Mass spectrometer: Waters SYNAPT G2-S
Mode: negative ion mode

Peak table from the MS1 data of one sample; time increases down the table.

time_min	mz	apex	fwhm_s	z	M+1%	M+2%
9.55	146.922	4.6e2	56	-	-	-
9.55	442.892	4.1e2	76	-	-	-
9.55	177.903	3.8e2	76	-	-	-
9.55	217.854	3.5e2	35	-	-	-
9.55	104.953	3.3e2	41	-	-	-
9.55	546.835	3.0e2	65	-	-	-
9.55	191.055	3.0e2	28	-	-	-
9.55	416.803	2.7e2	48	-	-	-
9.55	378.754	2.4e2	45	-	-	-
9.55	187.098	2.4e2	28	-	-	-
9.55	272.820	2.0e2	20	-	-	-
9.55	468.729	1.6e2	33	-	-	-
9.63	199.850	6.3e2	45	-	-	-
9.63	526.855	4.8e2	32	-	-	-
9.63	562.809	4.6e2	37	-	-	-
9.63	187.007	4.4e2	104	-	-	-
9.63	578.779	4.3e2	84	-	-	-
9.63	478.846	3.9e2	76	-	-	-
9.63	316.872	3.3e2	81	-	-	-
9.63	848.639	2.9e2	48	-	-	-
9.63	223.841	2.8e2	84	-	-	-
9.63	800.717	2.5e2	32	-	-	-
9.63	244.976	2.5e2	60	-	-	-
9.63	145.931	2.4e2	33	-	-	-
9.63	160.936	2.0e2	60	-	-	-
9.63	558.792	1.7e2	25	-	-	-
9.69	394.889	9.6e2	41	-	-	-
9.69	100.926	6.0e2	28	-	-	-
9.69	584.804	6.0e2	28	-	-	-
9.69	365.141	5.7e2	28	-	-	-
9.69	183.012	5.6e2	61	-	-	-
9.69	510.792	5.3e2	43	-	-	-
9.69	179.055	4.6e2	40	-	-	-
9.69	332.844	4.3e2	48	-	-	-
9.69	746.789	3.4e2	68	-	-	-
9.69	636.740	3.1e2	32	-	-	-
9.69	300.810	2.9e2	20	-	-	-
9.69	662.827	2.6e2	96	-	-	-
9.69	536.804	2.2e2	23	-	-	-
9.69	246.038	1.8e2	25	-	-	-
9.77	222.840	9.2e2	68	-	-	-
9.77	128.929	7.6e2	132	-	-	-
9.77	374.812	7.3e2	65	-	-	-
9.77	365.137	5.6e2	40	-	-	-
9.77	442.805	5.5e2	65	-	-	-
9.77	646.766	4.4e2	61	-	-	-
9.77	630.793	4.0e2	45	-	-	-
9.77	720.785	3.9e2	25	-	-	-
9.77	477.195	3.6e2	73	-	-	-
9.77	714.750	3.3e2	80	-	-	-
9.77	746.699	3.3e2	97	-	-	-
9.77	236.840	3.3e2	68	-	-	-
9.77	484.790	3.1e2	36	-	-	-
9.77	165.041	2.3e2	96	-	-	-
9.77	439.272	2.0e2	40	-	-	-
9.77	768.769	1.7e2	45	-	-	-
9.83	341.141	9.6e2	12	-	-	-
9.83	206.897	9.3e2	84	-	-	-
9.83	426.832	8.3e2	45	-	-	-
9.83	374.819	6.8e2	45	-	-	-
9.83	290.859	6.0e2	80	-	-	-
9.83	308.915	4.8e2	60	-	-	-
9.83	730.727	4.1e2	43	-	-	-
9.83	338.759	3.5e2	35	-	-	-
9.83	678.709	3.4e2	41	-	-	-
9.83	716.753	3.2e2	61	-	-	-
9.83	271.063	3.1e2	236	-	-	-
9.83	832.651	3.1e2	33	-	-	-
9.83	138.910	2.9e2	45	-	-	-
9.83	704.726	2.7e2	32	-	-	-
9.83	722.775	2.6e2	36	-	-	-
9.83	196.870	2.3e2	28	-	-	-
9.83	462.874	2.3e2	41	-	-	-
9.83	764.748	1.7e2	20	-	-	-
9.83	570.831	1.7e2	33	-	-	-
9.91	114.934	8.8e2	117	-	-	-
9.91	410.859	7.2e2	73	-	-	-
9.91	416.883	5.2e2	25	-	-	-
9.91	416.871	4.2e2	20	-	-	-
9.91	814.686	4.1e2	68	-	-	-
9.91	762.670	2.8e2	20	-	-	-
9.91	406.747	2.0e2	28	-	-	-
9.91	304.828	1.9e2	28	-	-	-
9.91	746.685	1.8e2	36	-	-	-
9.91	578.869	1.8e2	32	-	-	-
9.97	136.892	9.0e2	196	-	-	-
9.97	358.845	8.2e2	48	-	-	-
9.97	494.819	6.0e2	56	-	-	-
9.97	238.814	4.9e2	96	-	-	-
9.97	294.181	3.6e2	48	-	-	-
9.97	510.880	3.3e2	104	-	-	-
9.97	296.793	3.1e2	52	-	-	-
9.97	662.740	2.7e2	89	-	-	-
9.97	746.775	2.7e2	43	-	-	-
9.97	458.774	2.2e2	48	-	-	-
9.97	790.758	1.6e2	36	-	-	-
9.97	754.724	1.4e2	20	-	-	-
10.02	433.188	6.4e2	48	-	-	-
10.02	500.847	4.8e2	33	-	-	-
10.02	239.835	4.8e2	71	-	-	-
10.02	198.864	4.4e2	43	-	-	-
10.02	390.782	4.1e2	48	-	-	-
10.02	782.741	4.0e2	45	-	-	-
10.02	322.796	3.8e2	73	-	-	-
10.02	526.761	3.7e2	76	-	-	-
10.02	798.712	3.6e2	78	-	-	-
10.02	202.857	3.4e2	56	-	-	-
10.02	766.772	3.4e2	25	-	-	-
10.02	202.881	1.8e2	53	-	-	-
10.02	537.889	1.6e2	25	-	-	-
10.10	568.823	8.9e2	32	-	-	-
10.10	364.859	4.3e2	76	-	-	-
10.10	562.803	4.3e2	52	-	-	-
10.10	254.810	4.2e2	76	-	-	-
10.10	780.732	3.7e2	28	-	-	-
10.10	264.855	3.6e2	84	-	-	-
10.10	154.947	3.3e2	120	-	-	-
10.10	348.816	3.2e2	53	-	-	-
10.10	670.762	2.6e2	23	-	-	-
10.10	284.841	2.5e2	68	-	-	-
10.10	266.880	2.1e2	33	-	-	-
10.10	338.867	2.1e2	33	-	-	-
10.16	312.835	7.7e2	44	-	-	-
10.24	101.941	2.3e2	36	-	-	-
10.24	714.762	2.1e2	61	-	-	-
10.24	790.679	1.8e2	49	-	-	-
10.30	145.924	8.3e2	36	-	-	-
10.30	212.910	8.0e2	124	-	-	-
10.30	201.858	6.5e2	68	-	-	-
10.30	102.932	5.3e2	64	-	-	-
10.30	296.870	2.3e2	48	-	-	-
10.30	822.712	2.2e2	28	-	-	-
10.38	584.794	6.3e2	31	-	-	-
10.38	280.898	5.7e2	61	-	-	-
10.38	652.786	5.1e2	68	-	-	-
10.38	184.864	3.9e2	76	-	-	-
10.38	470.894	3.2e2	68	-	-	-
10.38	307.823	3.0e2	51	-	-	-
10.38	569.831	2.8e2	51	-	-	-
10.38	830.753	2.6e2	23	-	-	-
10.38	318.951	2.1e2	76	-	-	-
10.43	328.809	6.0e2	84	-	-	-
10.43	526.853	4.5e2	76	-	-	-
10.43	406.850	4.3e2	53	-	-	-
10.43	654.787	3.7e2	109	-	-	-
10.43	722.768	3.2e2	31	-	-	-
10.43	146.926	2.7e2	31	-	-	-
10.43	808.834	2.4e2	20	-	-	-
10.43	788.687	2.0e2	51	-	-	-
10.43	773.791	1.8e2	28	-	-	-
10.43	664.825	1.8e2	25	-	-	-
10.43	606.873	1.3e2	23	-	-	-
10.49	510.788	5.3e2	33	-	-	-
10.49	736.742	3.8e2	28	-	-	-
10.49	578.865	1.7e2	28	-	-	-
10.57	516.810	4.5e2	31	-	-	-
10.57	668.752	4.2e2	36	-	-	-
10.57	350.890	2.9e2	40	-	-	-
10.57	469.899	2.8e2	53	-	-	-
10.57	806.732	2.7e2	60	-	-	-
10.57	772.712	2.7e2	31	-	-	-
10.57	132.868	2.7e2	112	-	-	-
10.57	233.972	2.1e2	64	-	-	-
10.57	816.695	2.0e2	25	-	-	-
10.57	166.955	1.8e2	20	-	-	-
10.63	101.934	9.9e2	155	-	-	-
10.63	646.767	3.9e2	20	-	-	-
10.63	780.723	3.2e2	23	-	-	-
10.63	662.731	2.9e2	44	-	-	-
10.63	670.759	2.3e2	132	-	-	-
10.63	720.693	2.3e2	28	-	-	-
10.63	142.995	1.5e2	33	-	-	-
10.63	616.759	1.2e2	35	-	-	-
10.71	196.025	3.4e2	69	-	-	-
10.71	766.763	2.7e2	23	-	-	-
10.76	730.813	3.0e2	112	-	-	-
10.76	264.966	1.6e2	28	-	-	-
10.84	570.830	4.5e2	64	-	-	-
10.84	538.884	2.6e2	51	-	-	-
10.84	448.834	2.6e2	36	-	-	-
10.84	546.834	2.0e2	31	-	-	-
10.84	380.830	2.0e2	36	-	-	-
10.84	768.687	1.8e2	36	-	-	-
10.84	610.727	1.7e2	31	-	-	-
10.90	790.762	4.2e2	71	-	-	-
10.90	309.174	3.9e2	52	-	-	-
10.90	782.738	2.6e2	68	-	-	-
10.90	824.720	1.3e2	23	-	-	-
10.96	772.796	7.3e2	31	-	-	-
10.96	764.756	3.6e2	28	-	-	-
10.96	510.792	2.9e2	28	-	-	-
10.96	768.708	2.3e2	44	-	-	-
10.96	165.041	2.2e2	56	-	-	-
10.96	328.903	1.8e2	28	-	-	-
11.04	838.739	2.1e2	23	-	-	-
11.04	282.905	1.4e2	23	-	-	-
11.09	244.976	2.6e2	92	-	-	-
11.09	125.929	2.6e2	89	-	-	-
11.09	239.065	2.4e2	120	-	-	-
11.09	356.160	1.7e2	33	-	-	-
11.09	458.779	1.6e2	56	-	-	-
11.09	172.941	1.6e2	44	-	-	-
11.09	374.823	1.5e2	25	-	-	-
11.17	142.928	3.4e2	165	-	-	-
11.17	621.844	3.0e2	51	-	-	-
11.17	820.722	3.0e2	31	-	-	-
11.17	385.937	2.7e2	160	-	-	-
11.17	789.759	2.3e2	51	-	-	-
11.17	596.838	2.2e2	109	-	-	-
11.17	534.796	2.0e2	23	-	-	-
11.17	184.864	1.8e2	28	-	-	-
11.23	773.789	2.5e2	61	-	-	-
11.23	172.991	1.9e2	33	-	-	-
11.23	192.929	1.5e2	28	-	-	-
11.31	804.727	5.2e2	28	-	-	-
11.31	376.902	2.8e2	124	-	-	-
11.31	706.795	2.8e2	28	-	-	-
11.31	710.738	2.7e2	28	-	-	-
11.31	814.765	2.4e2	28	-	-	-
11.37	554.857	3.8e2	59	-	-	-
11.37	213.038	2.6e2	104	-	-	-
11.37	114.990	2.3e2	64	-	-	-
11.37	796.690	2.1e2	20	-	-	-
11.37	836.684	2.0e2	61	-	-	-
11.37	834.728	1.7e2	33	-	-	-
11.37	686.733	1.3e2	41	-	-	-
11.42	516.808	3.8e2	48	-	-	-
11.42	492.811	2.8e2	115	-	-	-
11.42	183.004	1.8e2	31	-	-	-
11.42	312.832	1.7e2	33	-	-	-
11.50	672.853	6.1e2	104	-	-	-
11.50	141.924	5.2e2	120	-	-	-
11.50	820.704	3.8e2	84	-	-	-
11.50	806.732	3.8e2	44	-	-	-
11.50	296.871	2.9e2	72	-	-	-
11.50	246.037	2.7e2	92	-	-	-
11.50	453.923	2.1e2	36	-	-	-
11.50	407.186	2.1e2	44	-	-	-
11.50	448.819	1.9e2	115	-	-	-
11.50	167.034	1.7e2	28	-	-	-
11.50	784.751	1.4e2	40	-	-	-
11.56	469.897	3.5e2	48	-	-	-
11.56	788.748	3.4e2	33	-	-	-
11.56	822.724	2.8e2	64	-	-	-
11.56	828.706	2.3e2	25	-	-	-
11.56	312.864	1.4e2	23	-	-	-
11.64	574.772	4.1e2	56	-	-	-
11.64	134.061	3.1e2	201	-	-	-
11.64	340.864	2.7e2	64	-	-	-
11.64	822.708	2.3e2	59	-	-	-
11.64	805.746	1.9e2	40	-	-	-
11.64	442.806	1.6e2	28	-	-	-
11.64	848.769	1.4e2	33	-	-	-
11.70	308.917	3.8e2	28	-	-	-
11.70	321.209	3.7e2	84	-	-	-
11.70	146.923	3.3e2	21	-	-	-
11.70	848.724	3.3e2	36	-	-	-
11.70	537.886	1.6e2	48	-	-	-
11.78	381.231	9.2e2	48	-	-	-
11.78	814.776	4.0e2	40	1	61	-
11.78	768.698	3.4e2	28	-	-	-
11.83	520.912	4.3e2	33	-	-	-
11.83	600.779	3.7e2	36	-	-	-
11.83	142.996	2.2e2	72	-	-	-
11.83	360.972	1.4e2	41	-	-	-
11.89	516.814	5.1e2	124	-	-	-
11.89	653.793	2.8e2	40	-	-	-
11.89	165.980	2.1e2	36	-	-	-
11.89	618.754	2.0e2	33	-	-	-
11.89	698.781	1.6e2	33	-	-	-
11.97	694.773	7.2e2	28	-	-	-
11.97	237.945	5.1e2	48	-	-	-
11.97	490.812	3.8e2	48	-	-	-
11.97	658.738	2.5e2	76	-	-	-
11.97	342.874	2.1e2	44	-	-	-
11.97	780.725	2.0e2	20	-	-	-
11.97	569.842	1.6e2	23	-	-	-
11.97	136.863	1.2e2	20	-	-	-
12.03	389.159	4.7e2	31	-	-	-
12.03	181.975	3.3e2	48	-	-	-
12.03	841.778	2.6e2	56	-	-	-
12.03	596.838	2.0e2	64	-	-	-
12.11	364.861	3.4e2	56	-	-	-
12.11	422.827	2.9e2	28	-	-	-
12.11	822.761	2.8e2	59	-	-	-
12.11	728.723	2.0e2	48	-	-	-
12.11	294.181	1.7e2	89	-	-	-
12.11	757.821	1.7e2	44	-	-	-
12.11	691.535	1.4e2	23	-	-	-
12.16	812.683	2.2e2	28	-	-	-
12.16	506.788	2.2e2	36	-	-	-
12.16	296.889	1.7e2	56	-	-	-
12.16	569.825	1.6e2	40	-	-	-
12.16	646.762	1.4e2	56	-	-	-
12.24	680.799	2.9e2	44	-	-	-
12.24	654.797	2.7e2	43	-	-	-
12.24	838.694	2.4e2	51	-	-	-
12.24	179.054	2.3e2	76	-	-	-
12.24	187.008	2.3e2	72	-	-	-
12.24	780.783	1.3e2	25	-	-	-
12.30	672.856	5.3e2	48	-	-	-
12.30	805.733	3.7e2	36	-	-	-
12.30	138.020	3.5e2	120	-	-	-
12.30	442.890	3.4e2	31	-	-	-
12.30	638.822	3.2e2	44	-	-	-
12.30	518.815	2.6e2	76	-	-	-
12.30	842.768	2.5e2	28	-	-	-
12.30	165.042	2.1e2	15	-	-	-
12.30	501.851	1.6e2	28	-	-	-
12.36	516.819	5.0e2	31	-	-	-
12.36	790.757	4.9e2	53	-	-	-
12.36	220.955	3.4e2	91	-	-	-
12.36	830.754	3.3e2	23	-	-	-
12.36	250.144	3.1e2	44	-	-	-
12.36	532.784	2.9e2	33	-	-	-
12.36	246.038	2.7e2	76	-	-	-
12.36	600.783	2.5e2	36	-	-	-
12.44	187.097	4.4e2	104	-	-	-
12.44	409.310	3.3e2	21	-	-	-
12.49	338.865	4.1e2	40	-	-	-
12.49	196.024	3.5e2	92	-	-	-
12.49	353.199	3.0e2	115	-	-	-
12.49	132.900	2.7e2	60	-	-	-
12.49	532.798	2.2e2	28	-	-	-
12.49	144.047	2.0e2	43	-	-	-
12.57	254.906	5.0e2	64	-	-	-
12.57	239.068	2.4e2	96	-	-	-
12.63	280.907	7.8e2	124	-	-	-
12.63	165.979	2.1e2	36	-	-	-
12.63	810.755	1.7e2	48	-	-	-
12.63	237.035	1.6e2	40	-	-	-
12.63	735.068	1.6e2	28	-	-	-
12.71	279.163	1.0e3	36	-	-	-
12.71	135.895	3.8e2	132	-	-	-
12.71	560.797	3.6e2	61	-	-	-
12.71	754.727	3.5e2	53	-	-	-
12.71	228.903	2.1e2	48	-	-	-
12.77	183.012	1.0e3	40	-	-	-
12.77	376.902	2.4e2	64	-	-	-
12.77	213.037	2.1e2	56	-	-	-
12.77	742.693	2.0e2	28	-	-	-
12.77	383.191	1.9e2	35	-	-	-
12.82	395.128	4.7e2	33	-	-	-
12.82	491.357	4.5e2	71	-	-	-
12.82	786.677	2.6e2	44	-	-	-
12.82	142.996	2.1e2	31	-	-	-
12.82	114.934	2.1e2	28	-	-	-
12.82	369.125	1.9e2	23	-	-	-
12.90	341.004	2.8e2	81	-	-	-
12.90	337.203	2.3e2	33	-	-	-
12.90	827.724	1.8e2	28	-	-	-
12.96	820.710	6.6e2	48	-	-	-
12.96	425.257	6.4e2	32	-	-	-
12.96	209.079	4.0e2	117	-	-	-
12.96	333.934	3.1e2	36	-	-	-
12.96	185.008	2.0e2	41	-	-	-
12.96	225.054	1.6e2	48	-	-	-
13.04	213.015	6.2e2	76	-	-	-
13.04	157.012	6.0e2	120	-	-	-
13.04	406.853	4.4e2	76	-	-	-
13.04	434.856	3.0e2	53	-	-	-
13.04	848.717	2.9e2	76	-	-	-
13.04	282.905	2.9e2	40	-	-	-
13.10	128.035	3.6e2	21	-	-	-
13.10	197.962	2.8e2	16	-	-	-
13.10	349.909	2.5e2	36	-	-	-
13.18	474.840	6.3e2	68	-	-	-
13.18	752.724	5.2e2	43	-	-	-
13.18	448.823	5.0e2	43	-	-	-
13.18	307.193	4.2e2	33	-	-	-
13.18	292.986	3.2e2	68	-	-	-
13.23	668.765	9.2e2	24	-	-	-
13.23	622.842	8.8e2	25	-	-	-
13.23	626.789	8.3e2	20	-	-	-
13.23	738.751	6.3e2	17	-	-	-
13.23	705.809	6.2e2	20	-	-	-
13.23	145.924	5.9e2	17	-	-	-
13.23	350.894	5.6e2	20	-	-	-
13.23	324.890	5.1e2	15	-	-	-
13.23	490.814	5.0e2	20	-	-	-
13.23	836.686	4.9e2	17	-	-	-
13.23	528.852	4.8e2	25	-	-	-
13.23	712.746	4.4e2	53	-	-	-
13.23	796.712	3.5e2	53	-	-	-
13.23	121.030	3.5e2	40	-	-	-
13.23	838.693	3.0e2	36	-	-	-
13.23	125.929	2.9e2	101	-	-	-
13.23	358.846	2.6e2	20	-	-	-
13.29	706.804	1.0e3	17	-	-	-
13.29	351.220	9.4e2	17	-	-	-
13.29	570.829	8.6e2	17	-	-	-
13.29	710.750	8.0e2	25	-	-	-
13.29	129.976	7.7e2	68	-	-	-
13.29	558.801	7.3e2	12	-	-	-
13.29	654.789	7.3e2	17	-	-	-
13.29	364.868	7.2e2	17	-	-	-
13.29	502.842	7.0e2	20	-	-	-
13.29	542.827	6.9e2	45	-	-	-
13.29	333.925	6.7e2	17	-	-	-
13.29	266.933	6.5e2	17	-	-	-
